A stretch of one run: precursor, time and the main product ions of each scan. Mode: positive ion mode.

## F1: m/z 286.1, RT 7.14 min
267.0, 69; 268.0, 120; 268.9, 999; 269.9, 561; 270.9, 120

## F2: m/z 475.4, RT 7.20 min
200.0, 477; 201.1, 349; 201.9, 679; 267.1, 173; 268.0, 72; 269.1, 560; 270.1, 216; 321.2, 73; 336.3, 183; 337.2, 340; 417.0, 61; 418.1, 58; 419.1, 66; 429.0, 75; 430.2, 118; 431.2, 169; 437.2, 58; 439.0, 64; 456.4, 507; 457.2, 999; 458.3, 314

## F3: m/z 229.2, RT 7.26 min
133.0, 61; 155.0, 84; 159.0, 42; 172.0, 80; 173.0, 76; 185.0, 53; 201.0, 137; 210.0, 111; 210.9, 999; 212.0, 199; 213.0, 343; 228.9, 86

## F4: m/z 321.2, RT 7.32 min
149.9, 76; 150.9, 122; 203.0, 77; 204.0, 125; 223.1, 82; 248.0, 74; 249.0, 85; 252.9, 192; 253.9, 118; 260.9, 381; 262.0, 166; 262.9, 328; 264.0, 184; 276.0, 70; 277.0, 190; 278.3, 318; 279.2, 124; 285.0, 149; 293.1, 91; 302.1, 349; 303.0, 999; 304.0, 340

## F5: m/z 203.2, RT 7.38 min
62.8, 417; 82.8, 730; 87.8, 67; 112.9, 92; 129.0, 195; 134.9, 672; 142.9, 859; 144.0, 185; 147.1, 77; 158.0, 108; 159.0, 391; 159.9, 999; 161.0, 105; 173.9, 156; 175.0, 165; 183.9, 126; 185.0, 964; 186.0, 497; 187.1, 61

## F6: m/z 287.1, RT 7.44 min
134.9, 67; 149.9, 46; 150.9, 63; 160.0, 43; 169.9, 98; 170.9, 72; 219.0, 92; 227.0, 214; 227.9, 93; 229.0, 155; 230.0, 189; 242.0, 41; 242.9, 163; 244.0, 80; 251.0, 72; 257.0, 179; 258.1, 55; 268.0, 210; 269.0, 999; 270.0, 598; 271.0, 884

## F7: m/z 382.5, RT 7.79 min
142.9, 55; 211.1, 59; 254.8, 138; 256.8, 137; 265.0, 57; 266.0, 195; 266.9, 130; 311.2, 57; 322.1, 106; 323.0, 242; 323.8, 391; 324.9, 999; 325.9, 127; 339.1, 48; 343.9, 56; 344.9, 80; 345.9, 132; 346.9, 169; 353.1, 48; 363.2, 176; 364.2, 373; 365.2, 348

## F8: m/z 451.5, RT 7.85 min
216.9, 86; 325.2, 386; 326.2, 73; 332.9, 131; 334.9, 179; 335.9, 70; 382.9, 152; 390.2, 203; 391.1, 157; 392.3, 657; 393.0, 351; 394.0, 166; 395.0, 90; 406.3, 58; 407.1, 147; 408.1, 110; 414.0, 62; 414.9, 331; 416.0, 133; 432.3, 342; 433.3, 999; 434.3, 324

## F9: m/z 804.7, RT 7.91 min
621.4, 153; 622.5, 75; 686.4, 59; 687.5, 79; 688.6, 90; 744.3, 49; 745.3, 999; 746.4, 366; 768.6, 70; 785.4, 43; 786.1, 42

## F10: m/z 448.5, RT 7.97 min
264.3, 68; 306.3, 361; 307.3, 129; 330.9, 77; 331.9, 66; 332.9, 75; 366.2, 200; 388.2, 999; 389.2, 314; 390.0, 72; 390.9, 189; 404.0, 47; 404.9, 46; 411.1, 44; 411.9, 55; 412.9, 82; 429.2, 337; 430.3, 160; 431.2, 211

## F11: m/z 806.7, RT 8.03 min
622.5, 79; 623.5, 171; 624.5, 76; 687.5, 41; 688.3, 89; 688.9, 44; 689.5, 91; 690.4, 109; 745.4, 72; 746.4, 800; 747.4, 999; 748.4, 342; 769.6, 94; 770.6, 92; 787.5, 82; 788.1, 40; 789.4, 44

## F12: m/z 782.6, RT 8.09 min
548.6, 88; 550.8, 40; 662.5, 78; 663.3, 45; 664.3, 609; 665.0, 54; 665.5, 116; 666.4, 999; 667.3, 44; 722.4, 294; 723.3, 221; 724.3, 436; 725.4, 84; 744.9, 104; 745.7, 97; 746.4, 84; 746.9, 43; 763.1, 84; 763.6, 51; 764.2, 94; 765.4, 64

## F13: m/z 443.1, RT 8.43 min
323.9, 56; 325.0, 215; 326.0, 134; 327.0, 323; 328.1, 78; 381.9, 61; 382.9, 141; 383.9, 175; 384.8, 358; 386.0, 105; 399.2, 999; 400.1, 299; 406.0, 90; 407.1, 88; 413.2, 137; 414.2, 60; 415.3, 56; 424.1, 111; 425.1, 173; 426.2, 56

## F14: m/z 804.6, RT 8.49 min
621.4, 165; 622.5, 70; 686.4, 99; 687.5, 67; 688.6, 107; 745.3, 999; 746.3, 375; 766.8, 40; 767.6, 55; 768.6, 68; 784.9, 47; 785.6, 44; 786.6, 61

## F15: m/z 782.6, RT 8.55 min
548.5, 57; 550.6, 42; 662.5, 55; 664.3, 836; 665.5, 117; 666.3, 999; 667.1, 95; 721.3, 90; 722.4, 350; 723.4, 279; 724.3, 532; 725.4, 64; 744.6, 69; 745.5, 174; 746.6, 188; 763.5, 157; 764.4, 135; 765.1, 70

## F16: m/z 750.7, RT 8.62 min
496.4, 999; 497.4, 232; 524.3, 121; 570.5, 402; 571.4, 181; 588.5, 287; 589.5, 152; 631.5, 361; 632.5, 275; 633.5, 449; 634.6, 660; 635.6, 117; 682.9, 103; 691.4, 306; 692.3, 363; 693.1, 156; 712.1, 79; 713.6, 225; 714.6, 369; 731.4, 187; 732.4, 828; 733.5, 349

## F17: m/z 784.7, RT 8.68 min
527.4, 52; 548.6, 52; 550.6, 68; 664.5, 207; 666.2, 711; 666.7, 250; 667.5, 252; 668.4, 999; 669.5, 100; 723.3, 41; 724.3, 281; 725.5, 298; 726.5, 453; 727.6, 85; 739.9, 53; 745.6, 63; 746.6, 44; 747.7, 142; 748.6, 303; 765.5, 142; 766.4, 142; 767.4, 140

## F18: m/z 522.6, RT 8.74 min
298.4, 79; 402.8, 43; 403.8, 74; 404.8, 227; 405.8, 102; 406.7, 174; 461.3, 77; 462.3, 999; 463.4, 458; 464.3, 45; 464.9, 226; 483.9, 71; 485.3, 60; 486.0, 71; 486.9, 117; 503.3, 243; 504.3, 171; 505.2, 215

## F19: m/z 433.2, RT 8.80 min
196.8, 222; 198.8, 359; 200.8, 99; 258.9, 51; 313.9, 82; 314.7, 748; 315.9, 306; 316.7, 750; 317.9, 127; 372.0, 123; 372.8, 457; 373.9, 312; 374.8, 999; 375.9, 258; 388.0, 90; 389.0, 148; 395.9, 191; 397.1, 373; 398.0, 91; 414.0, 192; 415.0, 485; 416.0, 265

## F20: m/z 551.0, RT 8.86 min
298.3, 901; 299.4, 156; 430.7, 152; 431.8, 145; 432.6, 956; 433.9, 377; 434.8, 999; 435.9, 191; 490.5, 255; 491.6, 416; 492.7, 636; 493.9, 315; 495.3, 92; 506.2, 121; 506.8, 92; 508.1, 58; 514.0, 351; 515.0, 360; 531.3, 81; 532.1, 239; 533.2, 225; 534.2, 80

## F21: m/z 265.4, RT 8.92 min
78.9, 71; 80.9, 111; 81.8, 506; 82.9, 67; 92.9, 142; 95.0, 131; 95.9, 177; 107.0, 115; 109.0, 75; 110.1, 73; 121.0, 201; 134.0, 73; 135.0, 245; 149.9, 131; 196.7, 290; 206.8, 254; 219.9, 171; 247.0, 256; 248.0, 162; 248.9, 999; 250.0, 252; 250.9, 176

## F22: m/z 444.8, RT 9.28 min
211.0, 102; 325.8, 69; 326.8, 363; 327.3, 164; 327.9, 251; 328.8, 487; 329.9, 179; 384.0, 312; 384.8, 338; 385.9, 502; 386.8, 675; 387.9, 300; 399.2, 256; 400.3, 999; 401.3, 170; 402.2, 70; 407.9, 101; 408.9, 216; 414.3, 80; 426.2, 596; 427.2, 243; 428.1, 91

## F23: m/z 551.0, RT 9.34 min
298.3, 999; 299.4, 242; 430.8, 119; 431.8, 116; 432.6, 783; 433.8, 295; 434.7, 908; 435.8, 213; 490.0, 92; 490.8, 241; 491.8, 444; 492.8, 599; 493.9, 242; 495.3, 122; 506.1, 101; 513.8, 325; 514.9, 260; 515.9, 85; 532.1, 266; 532.7, 148; 533.3, 201; 534.1, 132

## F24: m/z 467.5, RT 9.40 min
350.9, 42; 406.2, 999; 407.2, 263; 408.3, 69; 409.1, 42; 430.9, 41; 448.3, 40; 449.2, 151; 450.3, 57

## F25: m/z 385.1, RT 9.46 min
150.0, 81; 211.0, 225; 254.8, 212; 256.8, 173; 265.2, 139; 265.9, 136; 267.9, 152; 268.8, 164; 272.1, 108; 324.1, 333; 324.9, 292; 325.9, 462; 326.9, 999; 328.0, 286; 340.1, 93; 341.1, 89; 342.3, 87; 349.0, 78; 350.0, 76; 366.1, 303; 367.1, 354; 368.1, 133

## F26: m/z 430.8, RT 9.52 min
196.8, 266; 198.9, 250; 256.7, 55; 311.3, 239; 312.8, 511; 314.8, 875; 315.8, 190; 342.1, 52; 370.7, 309; 371.2, 184; 372.0, 394; 372.9, 999; 373.9, 105; 386.0, 46; 386.9, 111; 393.9, 135; 395.0, 212; 412.0, 222; 413.0, 354; 414.0, 77

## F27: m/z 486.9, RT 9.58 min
254.8, 257; 367.1, 403; 368.7, 341; 369.9, 189; 370.9, 999; 407.2, 83; 418.8, 40; 426.2, 852; 427.1, 260; 427.9, 260; 428.9, 694; 429.9, 137; 442.7, 41; 448.9, 97; 450.0, 180; 451.0, 294; 468.2, 289; 469.3, 314; 470.2, 76

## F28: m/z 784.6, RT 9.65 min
527.4, 152; 529.3, 66; 548.6, 64; 550.7, 71; 664.4, 149; 665.4, 64; 666.4, 995; 667.4, 335; 668.4, 999; 669.3, 122; 724.4, 312; 725.4, 380; 726.4, 479; 727.4, 181; 745.8, 47; 747.2, 152; 747.8, 245; 748.6, 397; 749.6, 77; 765.5, 237; 766.3, 66; 767.4, 68

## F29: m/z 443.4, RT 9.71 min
315.1, 42; 325.0, 104; 326.0, 48; 326.9, 272; 382.9, 106; 383.9, 46; 384.7, 261; 385.9, 135; 386.9, 62; 399.1, 999; 400.1, 300; 406.9, 102; 413.2, 147; 415.2, 91; 424.1, 55; 425.0, 153; 425.8, 44

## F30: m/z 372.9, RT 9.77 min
254.8, 494; 256.7, 999; 312.8, 74; 314.0, 135; 314.9, 320; 315.9, 94; 328.0, 47; 328.9, 86; 330.0, 46; 336.0, 57; 337.0, 40; 354.3, 189; 355.1, 270; 356.1, 107

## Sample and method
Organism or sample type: Geotrichum candidum
Acquired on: LTQ FT
Preparation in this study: Microbial colonies sampled directly with a Prosolia flow-probe liquid microjunction surface sampling; MS1 acquisition on LTQ FT.
Strain: BW242A
Method: flow-probe liquid microjunction sampling, LTQ FT, MS1
Material: microbial culture
Data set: 40 Microbial Strains Worldwide Real-Time Metabolomics Using Flow-Probe Raw Thermo Files
